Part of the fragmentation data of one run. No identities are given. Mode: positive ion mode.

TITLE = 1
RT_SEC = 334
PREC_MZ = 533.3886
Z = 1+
 m/z (Th) Abundance
  81.0686        60
  95.0840        87
 109.0999        60
 119.0855        59
 139.0756        65
 233.1146      1000
 234.1180       143
 235.1308       104
 311.2188        77
 313.2730        83
 321.2392        62
 323.2549       281
 324.2578        58
 533.3879       795

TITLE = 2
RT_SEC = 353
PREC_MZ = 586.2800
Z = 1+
 m/z (Th) Abundance
 227.1211        30
 271.1475        35
 273.1273        30
 273.1635        37
 286.1302       103
 287.1344        26
 288.1459       152
 289.1505        32
 297.1227        34
 299.1380       900
 300.1417       142
 301.1536      1000
 302.1572       142
 586.2786        48

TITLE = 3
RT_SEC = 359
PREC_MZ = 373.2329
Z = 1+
 m/z (Th) Abundance
  64.9779        28
  81.1047        33
  90.9766      1000
 158.9661        51
 164.0292        26
 189.0305        27
 283.2661        30
 327.1913        75
 327.2262       925
 328.2308       213

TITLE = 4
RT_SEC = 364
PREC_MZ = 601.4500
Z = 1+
 m/z (Th) Abundance
  81.0707        42
  89.0603       141
  90.9774        40
 111.8408        39
 133.0869        43
 158.9656        85
 177.0892        59
 317.1714      1000
 318.1803       214
 319.1913       168
 467.2126        46
 495.9768        42
 549.6959        39
 601.4462       331

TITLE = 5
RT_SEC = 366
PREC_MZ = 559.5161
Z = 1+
 m/z (Th) Abundance
  78.8939        56
  89.0601        64
  90.9771        86
 129.9782        63
 249.1121        62
 250.1513        73
 255.0596        76
 275.7835        60
 391.4538        58
 525.6790        68
 559.5163      1000

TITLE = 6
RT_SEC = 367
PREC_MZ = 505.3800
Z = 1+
 m/z (Th) Abundance
  70.9723       564
  90.9772       941
 325.2122       995
 371.1683       791
 371.2191      1000
 430.2371       837

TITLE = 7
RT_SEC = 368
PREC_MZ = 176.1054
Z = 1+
 m/z (Th) Abundance
  68.0499        43
  82.0528       290
  88.0215       304
  90.9772        92
  94.0534       191
  95.0613       229
 107.9678       252
 108.0688        65
 119.0504        54
 120.0564        61
 134.0714       604
 135.0793      1000
 136.0878        58
 176.1075       598

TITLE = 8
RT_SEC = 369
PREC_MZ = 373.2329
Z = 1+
 m/z (Th) Abundance
  90.9766      1000
 124.8708        19
 146.0257        20
 158.9655        43
 172.9049        22
 238.9084        34
 248.7231        24
 327.2266       797
 328.2304       215
 373.2361       160

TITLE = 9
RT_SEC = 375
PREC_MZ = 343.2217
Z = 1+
 m/z (Th) Abundance
  51.0382        24
  52.9887        24
  56.0682        34
  89.0602        55
  90.9775       161
 107.9680       213
 133.0873        56
 139.9636        37
 163.0771        48
 225.1149        33
 295.0154        39
 299.1996       131
 301.1441        34
 343.2225      1000

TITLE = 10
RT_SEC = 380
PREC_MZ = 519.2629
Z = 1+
 m/z (Th) Abundance
  62.9351        12
  64.9456        13
  80.9484        22
  90.9772        26
 216.9247        18
 247.0920        14
 307.1126        21
 315.1900       106
 316.1978        24
 363.1769        28
 419.2394        20
 519.2618      1000

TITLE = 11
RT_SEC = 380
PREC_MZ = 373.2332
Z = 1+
 m/z (Th) Abundance
  64.9779        18
  90.9766       975
  91.9811        20
  95.0866        22
 270.7956        22
 327.1922        67
 327.2262      1000
 328.2357       218
 329.2453        27
 373.2361       224

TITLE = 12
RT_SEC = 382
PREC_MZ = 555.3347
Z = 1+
 m/z (Th) Abundance
  56.8977        44
  59.0501        40
  80.9485       101
  89.0603        78
  90.9773       206
 123.8408        43
 158.9653        67
 217.0827        76
 226.9535        67
 497.2787      1000
 498.2819       375

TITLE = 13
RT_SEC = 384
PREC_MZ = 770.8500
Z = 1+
 m/z (Th) Abundance
  83.0460        50
  90.9775       711
 105.0635        59
 114.0685        54
 158.9661       603
 184.0739       599
 215.8996        54
 226.9513      1000
 294.9412        66
 348.8045        56
 358.2873        88
 362.9300        93
 452.3885        58
 680.9449        69

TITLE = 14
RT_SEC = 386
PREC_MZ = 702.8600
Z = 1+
 m/z (Th) Abundance
  59.0500       192
  59.9821        38
  90.9766       864
 158.9641       982
 226.9305       100
 226.9510      1000
 294.9413       164
 355.0740        77
 359.0327        58
 362.9319        59
 433.6684        54
 661.7025        59
 688.6033        57

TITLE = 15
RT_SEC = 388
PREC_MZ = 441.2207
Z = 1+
 m/z (Th) Abundance
  59.0610        96
  77.9381        40
  90.9765      1000
 113.1304        42
 158.9655        79
 327.2260       877
 328.2345       220
 373.2325       663
 374.2414       198

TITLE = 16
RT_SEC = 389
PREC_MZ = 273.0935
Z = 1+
 m/z (Th) Abundance
  90.9771         7
 127.9004         6
 150.1024        71
 151.1076         7
 233.0786        11
 273.0937      1000

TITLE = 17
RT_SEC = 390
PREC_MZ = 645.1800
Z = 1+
 m/z (Th) Abundance
  59.0500        63
  71.0970        59
  90.9766       595
 244.7797        69
 291.2108        71
 327.2262       625
 373.2321      1000
 374.2414       123
 613.2567        76

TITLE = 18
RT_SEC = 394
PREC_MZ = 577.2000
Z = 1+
 m/z (Th) Abundance
  53.0337        49
  63.9922        62
  68.0017        50
  73.0296        62
  90.9765       900
  95.9455        58
 158.9655        84
 327.2260       832
 328.2346       327
 343.2281        74
 373.2320      1000
 374.2417       146
 575.2167        69

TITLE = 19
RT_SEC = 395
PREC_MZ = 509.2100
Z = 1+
 m/z (Th) Abundance
  71.0863        41
  89.0604        91
  90.9766       822
 133.0867        42
 229.2145        40
 280.7538        37
 327.2266      1000
 328.2348       223
 345.8839        48
 373.2319       814
 374.2403       168
 405.9239        42

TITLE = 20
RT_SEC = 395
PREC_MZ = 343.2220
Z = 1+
 m/z (Th) Abundance
  89.0607        30
  90.9774       200
 107.9677       174
 128.8597        34
 165.8775        34
 299.1994       154
 321.1593        39
 343.2222      1000

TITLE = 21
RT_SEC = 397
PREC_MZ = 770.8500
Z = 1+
 m/z (Th) Abundance
  90.9775       615
 158.9639       680
 184.0732       267
 226.9512      1000
 294.9430       176
 323.1081        40
 362.9297        63
 653.6960        46

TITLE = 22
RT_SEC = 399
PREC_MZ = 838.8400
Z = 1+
 m/z (Th) Abundance
  73.0291        95
  90.9767       562
 125.1475        62
 158.9660       678
 226.9510      1000
 294.9422        85
 343.9858        64
 355.2148        58
 362.9321        78
 414.6583        65
 773.1219        82

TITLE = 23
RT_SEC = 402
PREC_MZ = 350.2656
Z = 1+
 m/z (Th) Abundance
  62.9824        75
  79.0325        55
  90.9770        58
 140.0119        56
 147.0042       120
 226.9358        54
 246.0565        53
 304.2599      1000
 305.2694       306
 311.1271        95
 311.2040        63
 350.2665       975

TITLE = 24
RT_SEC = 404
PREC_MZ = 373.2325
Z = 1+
 m/z (Th) Abundance
  90.9765      1000
 170.9659        24
 327.2261       964
 328.2291       247
 373.2360       186

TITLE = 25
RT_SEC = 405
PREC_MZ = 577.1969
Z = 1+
 m/z (Th) Abundance
  90.9765       692
 164.9217       116
 197.9530        60
 226.9553        67
 327.2266      1000
 328.2321       112
 373.2328       830
 374.2434       296

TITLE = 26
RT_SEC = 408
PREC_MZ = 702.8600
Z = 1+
 m/z (Th) Abundance
  59.0497        39
  90.9765       738
  91.0579        30
 158.9640       750
 226.9308        64
 226.9513      1000
 294.9374       130
 299.0622        22
 362.9322        96
 656.4872        27

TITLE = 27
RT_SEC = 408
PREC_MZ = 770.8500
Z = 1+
 m/z (Th) Abundance
  90.9765       633
  93.1164        21
 116.9461        25
 158.9640       579
 184.0757       146
 226.9309        55
 226.9513      1000
 294.9433       109
 328.0557        26
 362.9319        97
 412.9265        24
 438.7603        25
 537.3262        26

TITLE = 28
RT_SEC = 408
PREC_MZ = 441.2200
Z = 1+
 m/z (Th) Abundance
  54.0598        31
  59.0611        73
  62.9826        29
  73.0290        46
  90.9766       978
 134.1256        35
 158.9655        60
 283.2146        40
 327.2265      1000
 328.2352       182
 351.2368        51
 373.2318       658
 374.2427       197

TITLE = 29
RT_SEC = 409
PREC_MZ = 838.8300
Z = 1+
 m/z (Th) Abundance
  59.0500        41
  73.0290        58
  74.9920        43
  90.9766       526
 158.9639       631
 226.9513      1000
 294.9416       172
 362.9312        54
 453.8510        56

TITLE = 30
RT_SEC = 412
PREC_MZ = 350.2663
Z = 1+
 m/z (Th) Abundance
  90.9770        52
 147.0038        75
 149.1336        49
 270.0193        45
 283.0933        70
 304.2599      1000
 305.2679       208
 311.1295       201
 311.1986        49
 350.2660       880

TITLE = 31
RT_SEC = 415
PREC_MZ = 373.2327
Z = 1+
 m/z (Th) Abundance
  90.9765      1000
 122.1026        19
 158.9661        24
 327.2260       934
 328.2288       206
 329.2484        26
 373.2379       203

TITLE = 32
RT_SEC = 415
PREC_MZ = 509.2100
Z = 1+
 m/z (Th) Abundance
  83.8877        39
  89.0603        64
  90.9766       878
 133.0875        45
 158.9660        54
 253.2652        48
 254.2506       146
 282.2834        50
 327.2266      1000
 328.2313       256
 373.2327       772
 374.2429       193
 375.2400        43
 501.2062        47

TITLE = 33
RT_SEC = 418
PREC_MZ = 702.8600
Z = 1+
 m/z (Th) Abundance
  59.0499        23
  90.9766       662
 158.9640       669
 159.9693        16
 209.2577        14
 226.9310        53
 226.9513      1000
 227.9574        60
 294.9388       152
 295.9379        15
 355.0766        24
 362.9328       114
 363.9315        18
 399.7426        17

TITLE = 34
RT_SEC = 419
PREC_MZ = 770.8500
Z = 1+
 m/z (Th) Abundance
  89.8928        18
  90.9766       685
 158.9639       703
 184.0732       179
 226.9515      1000
 248.1049        22
 294.9429       104
 362.9273       178

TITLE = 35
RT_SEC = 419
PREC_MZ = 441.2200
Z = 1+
 m/z (Th) Abundance
  59.0612       151
  71.0860        43
  73.0289        34
  89.0602        32
  90.9766      1000
 121.0665        39
 158.9659        53
 170.9667        33
 271.1557        46
 327.2260       984
 328.2354       214
 373.2326       816
 374.2350       242

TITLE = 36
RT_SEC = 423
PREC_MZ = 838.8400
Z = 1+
 m/z (Th) Abundance
  80.9890        24
  90.9765       646
 100.0695        26
 123.9598        25
 158.9640       540
 226.9514      1000
 294.9407        58
 295.6769        29
 335.7235        30
 362.9280        85
 373.2364        36
 430.9155        37
 692.6901        34
 727.8752        31

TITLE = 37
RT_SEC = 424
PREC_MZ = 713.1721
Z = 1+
 m/z (Th) Abundance
  59.0313        51
  86.9461        68
  90.9775       450
 158.9649        70
 162.0231        73
 225.7957        77
 283.1986        79
 327.2281       569
 328.2354       120
 373.2340      1000
 374.2400       150
 441.2252       108
 509.2144        77

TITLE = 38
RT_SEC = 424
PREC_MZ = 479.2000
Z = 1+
 m/z (Th) Abundance
  51.9260        50
  89.0602        57
  90.9775       287
 107.9677       118
 126.9430        58
 158.9669        67
 186.1932        62
 237.7941        69
 299.1986        92
 343.2212      1000
 344.2318       293
 345.2053        93

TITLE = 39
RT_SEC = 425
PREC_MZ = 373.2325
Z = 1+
 m/z (Th) Abundance
  57.0707        14
  86.0366        16
  89.0607        22
  90.9766      1000
 170.9659        26
 250.0888        19
 327.2264       936
 328.2301       274
 373.2361       208

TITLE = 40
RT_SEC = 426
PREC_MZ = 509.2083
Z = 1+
 m/z (Th) Abundance
  71.0865        38
  89.0602        57
  90.9766       933
 101.8844        37
 133.0871        45
 158.9665        49
 327.2267      1000
 328.2367       242
 373.2321       821
 374.2414       225

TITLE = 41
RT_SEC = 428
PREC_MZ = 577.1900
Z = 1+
 m/z (Th) Abundance
  90.9495        49
  90.9765       945
 133.9296        53
 151.1019        53
 158.9661        71
 260.0143        62
 263.7247        55
 315.6884        61
 327.2265      1000
 328.2348        91
 373.2318       947
 374.2422       317
 400.0729        67
 436.0164        70

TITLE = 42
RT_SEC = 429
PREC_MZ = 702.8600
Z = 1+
 m/z (Th) Abundance
  90.9766       793
  91.9289        14
 133.1707        14
 158.9639       789
 226.9192        25
 226.9310        52
 226.9512      1000
 227.9558        37
 294.9389       133
 343.9224        13
 362.9262        84
 499.1798        13
 647.9322        14
 692.2997        14

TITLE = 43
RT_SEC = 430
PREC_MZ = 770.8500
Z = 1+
 m/z (Th) Abundance
  90.9775       712
 158.9640       782
 184.0738       150
 191.0599        25
 226.9514      1000
 227.9582        23
 294.9132        21
 294.9435       125
 306.8808        26
 362.9321       123
 430.9221        34
 466.8400        23
 520.5877        22
 714.6992        26

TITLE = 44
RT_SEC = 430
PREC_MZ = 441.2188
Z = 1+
 m/z (Th) Abundance
  57.9983        30
  59.0611        90
  71.0863        48
  73.0291        46
  90.9766      1000
 158.9660        45
 327.2268       818
 328.2355       224
 373.2326       899
 374.2418       210

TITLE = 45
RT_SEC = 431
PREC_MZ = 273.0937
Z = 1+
 m/z (Th) Abundance
  80.9190         6
 106.9528         6
 115.8479         6
 121.1027         6
 150.1024        58
 202.8691         6
 231.0989         9
 233.0785        15
 273.0938      1000

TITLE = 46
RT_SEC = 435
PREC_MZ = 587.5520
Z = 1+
 m/z (Th) Abundance
  80.9480        54
  90.9771        92
 315.1956       292
 316.1969        69
 523.7784        60
 530.9354        52
 587.5472      1000

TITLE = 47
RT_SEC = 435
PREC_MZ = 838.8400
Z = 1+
 m/z (Th) Abundance
  66.0233        21
  73.0290        53
  90.9765       713
 105.0377        23
 116.0115        22
 158.9639       712
 159.9692        32
 226.9513      1000
 294.9376       177
 362.9319       116
 507.4246        33

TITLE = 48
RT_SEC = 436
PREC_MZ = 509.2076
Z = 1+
 m/z (Th) Abundance
  50.9088        40
  79.1008        46
  89.0604        71
  90.9765       900
 144.1019        51
 153.0589        47
 158.9654        82
 170.9672        46
 233.0635        49
 267.2516        51
 327.2265      1000
 328.2359       318
 373.2321       814
 374.2416       258

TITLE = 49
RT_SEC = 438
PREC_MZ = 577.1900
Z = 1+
 m/z (Th) Abundance
  64.9959        53
  90.9766       765
 327.2255       862
 328.2338       208
 373.2324      1000
 374.2433       295
 467.0851        57
 493.7808        69
 513.3949        55

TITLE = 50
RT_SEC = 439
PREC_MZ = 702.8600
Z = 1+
 m/z (Th) Abundance
  59.0500        13
  90.9766       958
 158.9640       821
 159.9690        15
 170.1407        13
 226.9310        50
 226.9514      1000
 227.9574        55
 294.9377       168
 328.1835        13
 362.9321        72
 416.2591        15
 504.3785        14
 555.4597        17

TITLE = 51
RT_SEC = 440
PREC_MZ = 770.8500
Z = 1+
 m/z (Th) Abundance
  55.0196        15
  90.9766       827
 158.9640       711
 184.0742       152
 226.9308        56
 226.9513      1000
 264.2909        22
 294.9426       122
 362.9317        68
 418.5089        24

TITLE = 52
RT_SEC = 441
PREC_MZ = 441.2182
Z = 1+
 m/z (Th) Abundance
  59.0611       186
  73.0289        46
  90.9766      1000
 102.1243        36
 115.9906        31
 158.9658        67
 170.9665        47
 212.7816        32
 219.9893        34
 288.8273        35
 327.2263       793
 328.2358       186
 373.2329       691
 374.2435       201

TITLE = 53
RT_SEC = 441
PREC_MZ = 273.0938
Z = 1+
 m/z (Th) Abundance
  62.9826         9
 106.0871         6
 118.9724        10
 140.8811         6
 150.1046        58
 191.8668         6
 232.1591        11
 233.0793        26
 244.8492         6
 256.2669         6
 273.0939      1000

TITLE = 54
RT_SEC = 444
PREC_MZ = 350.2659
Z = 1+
 m/z (Th) Abundance
  90.9774        54
 304.2597       705
 305.2681       219
 311.1285       105
 350.2662      1000

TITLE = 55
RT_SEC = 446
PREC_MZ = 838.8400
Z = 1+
 m/z (Th) Abundance
  62.8874        19
  68.0161        22
  73.0289        30
  80.9990        22
  90.9765       475
  99.0033        24
 121.9030        23
 158.9641       526
 226.9512      1000
 294.9425       133
 350.0388        29
 362.9315       123
 430.9168        52
 496.8788        30

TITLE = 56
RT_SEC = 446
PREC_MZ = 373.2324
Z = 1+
 m/z (Th) Abundance
  62.9825        15
  76.0028        14
  90.9765      1000
 136.9391        14
 158.9653        34
 193.8108        16
 286.1156        18
 327.1921        49
 327.2263       783
 328.1953        31
 328.2293       197
 373.2351       179

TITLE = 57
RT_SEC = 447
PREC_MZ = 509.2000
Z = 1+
 m/z (Th) Abundance
  51.0025        29
  73.0292        33
  89.0603        57
  90.9765       967
  96.9005        33
 158.9651        50
 306.7898        40
 327.2263       977
 328.2357       189
 373.2322      1000
 374.2433       198
 501.8099        42

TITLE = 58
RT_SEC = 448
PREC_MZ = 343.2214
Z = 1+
 m/z (Th) Abundance
  50.9967        19
  67.8914        25
  89.0606        39
  90.9766       186
 105.0344        43
 107.9677       151
 112.0909        25
 163.0768        38
 262.7299        29
 299.1997       130
 302.7823        28
 303.1566        33
 343.2214      1000

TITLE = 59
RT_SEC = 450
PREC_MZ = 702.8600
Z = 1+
 m/z (Th) Abundance
  90.9765      1000
  91.0582        15
 133.8314        16
 158.8658        15
 158.9639       838
 226.9512       960
 261.0173        15
 288.9924        16
 294.9376       162
 344.4005        16
 354.0041        15
 362.9324        89
 671.9222        16

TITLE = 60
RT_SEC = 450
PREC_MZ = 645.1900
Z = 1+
 m/z (Th) Abundance
  59.0499        91
  59.9998        41
  90.9764       580
 158.9661        71
 327.2261       591
 328.2358       122
 373.2315      1000
 374.2415        98
 388.3150        46
 545.2202        53

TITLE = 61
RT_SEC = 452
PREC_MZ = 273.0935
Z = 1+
 m/z (Th) Abundance
  73.9073         7
  88.0763         9
  90.9776        10
 135.0815         9
 150.1047        71
 231.0984        11
 233.0786        14
 273.0935      1000

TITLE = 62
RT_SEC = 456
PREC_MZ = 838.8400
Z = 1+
 m/z (Th) Abundance
  73.0291        35
  90.9775       624
 135.9867        31
 149.0877        28
 158.9639       589
 226.9301        61
 226.9512      1000
 242.7303        33
 294.9428       128
 362.9314       109
 430.9144        35
 633.6223        35
 672.5945        36
 732.3293        29

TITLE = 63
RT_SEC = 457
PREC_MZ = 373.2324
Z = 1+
 m/z (Th) Abundance
  62.9824        19
  90.9765      1000
 103.0764        25
 156.9494        16
 158.9652        32
 170.9655        24
 327.2263       775
 328.2289       202
 329.2431        23
 356.3394        22

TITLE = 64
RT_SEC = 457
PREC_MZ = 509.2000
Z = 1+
 m/z (Th) Abundance
  59.0227        36
  89.0601        43
  90.9765       932
  97.8746        41
 157.1161        41
 158.9653        57
 229.8008        42
 271.3328        39
 306.0217        43
 327.2259      1000
 328.2354       260
 373.2317       775
 374.2430       194
 421.4525        44

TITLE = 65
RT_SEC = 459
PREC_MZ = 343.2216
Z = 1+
 m/z (Th) Abundance
  63.9559        38
  80.9485        51
  89.0606        55
  90.9773       230
 107.9610        78
 107.9680       273
 133.0878        52
 299.1991       181
 301.1436        66
 343.2220      1000

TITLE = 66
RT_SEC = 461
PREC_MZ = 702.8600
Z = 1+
 m/z (Th) Abundance
  73.0286        16
  89.0596        11
  90.9765       612
 158.9639       599
 159.9675        14
 184.0737        10
 226.9512      1000
 227.9546        39
 228.9548        12
 294.9374        85
 362.9259       116
 430.9141        22
 673.2853        10

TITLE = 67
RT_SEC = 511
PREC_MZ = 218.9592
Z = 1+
 m/z (Th) Abundance
  90.9485        20
  90.9770        41
 146.9626        24
 172.9535       136
 176.9355        62
 176.9725       111
 177.9689        22
 190.9655        51
 194.9436      1000
 194.9838        36
 195.9435       296
 196.9432       334
 212.9568        47
 214.9525        25

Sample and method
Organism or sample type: Homo sapiens
Acquired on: Q Exactive
Preparation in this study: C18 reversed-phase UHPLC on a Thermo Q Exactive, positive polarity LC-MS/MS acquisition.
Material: feces
Method: C18 RP-UHPLC, positive mode, Q Exactive
Data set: ONR HumanStudy
